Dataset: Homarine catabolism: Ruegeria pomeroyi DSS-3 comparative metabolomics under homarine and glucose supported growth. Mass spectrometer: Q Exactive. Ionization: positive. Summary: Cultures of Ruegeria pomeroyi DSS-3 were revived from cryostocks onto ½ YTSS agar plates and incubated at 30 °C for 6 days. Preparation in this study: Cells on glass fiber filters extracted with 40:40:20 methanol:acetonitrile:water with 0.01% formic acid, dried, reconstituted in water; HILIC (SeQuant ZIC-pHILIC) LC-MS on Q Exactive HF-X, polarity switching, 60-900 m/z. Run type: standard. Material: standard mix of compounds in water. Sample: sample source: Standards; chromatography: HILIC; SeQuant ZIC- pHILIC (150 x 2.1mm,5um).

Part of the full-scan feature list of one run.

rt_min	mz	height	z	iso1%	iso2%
7.38	125.082	8.3e4	-	-	-
7.38	85.077	6.7e4	-	-	-
7.39	223.096	9.7e4	-	-	-
7.39	207.049	9.4e4	-	-	-
7.41	208.042	1.0e5	-	-	-
7.41	130.086	7.5e4	-	-	-
7.44	474.126	8.2e4	-	-	-
7.46	395.153	2.4e5	-	-	-
7.46	75.056	1.3e5	-	-	-
7.46	141.001	1.0e5	-	-	-
7.46	170.117	7.8e4	-	-	-
7.47	228.069	9.5e4	-	-	-
7.47	339.345	9.1e4	-	-	-
7.47	99.056	7.8e4	-	-	-
7.49	73.077	1.8e5	-	-	-
7.49	217.028	1.6e5	-	-	-
7.49	391.284	8.7e4	-	-	-
7.49	261.121	8.0e4	-	-	-
7.50	101.071	2.0e5	-	-	-
7.50	172.116	1.7e5	-	-	-
7.50	122.072	9.2e4	-	-	-
7.50	90.092	9.2e4	-	-	-
7.52	97.077	1.1e5	-	-	-
7.55	160.994	1.3e5	-	-	-
7.56	100.113	1.0e5	-	-	-
7.56	93.022	8.8e4	-	-	-
7.56	111.056	7.8e4	-	-	-
7.58	179.629	1.5e5	-	-	-
7.59	136.994	1.2e5	-	-	-
7.59	148.958	1.2e5	-	-	-
7.59	123.948	1.0e5	-	-	-
7.61	100.937	1.8e5	-	-	-
7.61	115.948	1.5e5	-	-	-
7.61	97.040	1.4e5	-	-	-
7.61	91.030	1.2e5	-	-	-
7.61	104.968	1.1e5	-	-	-
7.61	226.805	1.1e5	-	-	-
7.61	94.049	8.9e4	-	-	-
7.63	250.051	9.6e4	-	-	-
7.66	178.384	1.6e5	-	-	-
7.66	244.105	1.3e5	-	-	-
7.66	87.056	1.2e5	-	-	-
7.67	309.042	1.1e5	-	-	-
7.67	123.902	1.0e5	-	-	-
7.67	74.061	9.7e4	-	-	-
7.71	178.072	1.4e5	-	-	-
7.71	70.066	1.1e5	-	-	-
7.74	314.146	1.9e5	-	-	-
7.75	502.158	1.4e5	-	-	-
7.75	90.092	9.6e4	-	-	-
7.75	93.041	7.3e4	-	-	-
7.77	145.050	1.7e5	-	-	-
7.77	119.035	7.1e4	-	-	-
7.77	105.045	5.7e4	-	-	-
7.78	61.085	9.0e4	-	-	-
7.78	297.094	5.5e4	-	-	-
7.80	339.345	1.0e5	-	-	-
7.80	110.035	9.2e4	-	-	-
7.80	100.113	8.4e4	-	-	-
7.81	525.180	7.8e4	-	-	-
7.81	226.800	5.2e4	-	-	-
7.83	159.028	9.6e4	-	-	-
7.84	575.124	9.3e4	-	-	-
7.84	228.069	7.6e4	-	-	-
7.86	416.177	7.0e4	-	-	-
7.86	230.248	4.8e4	-	-	-
7.86	133.032	3.5e4	-	-	-
7.88	240.142	5.4e4	-	-	-
7.88	309.137	4.3e4	-	-	-
7.88	162.009	3.7e4	-	-	-
7.89	349.160	9.9e4	-	-	-
7.89	66.035	3.2e4	-	-	-
7.89	271.079	2.7e4	-	-	-
7.89	155.118	2.4e4	-	-	-
7.91	329.280	3.9e4	-	-	-
7.91	445.165	3.2e4	-	-	-
7.92	273.073	2.0e5	-	-	-
7.92	394.171	2.0e5	-	-	-
7.92	329.063	1.9e5	1	16	-
7.92	343.295	4.5e4	-	-	-
7.92	284.197	4.5e4	-	-	-
7.92	122.081	4.1e4	-	-	-
7.92	120.066	3.2e4	-	-	-
7.92	339.264	2.8e4	-	-	-
7.92	128.954	2.3e4	-	-	-
7.94	150.091	3.8e4	-	-	-
7.94	391.960	3.0e4	-	-	-
7.94	102.128	2.4e4	-	-	-
7.94	228.232	2.3e4	-	-	-
7.94	142.117	2.1e4	-	-	-
7.96	152.082	2.3e5	-	-	-
7.96	99.067	2.3e5	-	-	-
7.96	166.097	2.2e5	-	-	-
7.96	125.082	2.1e5	-	-	-
7.96	167.093	2.1e5	-	-	-
7.96	176.093	2.1e5	-	-	-
7.96	138.066	1.9e5	-	-	-
7.96	109.076	1.8e5	-	-	-
7.96	219.099	1.5e5	-	-	-
7.96	169.108	1.5e5	-	-	-
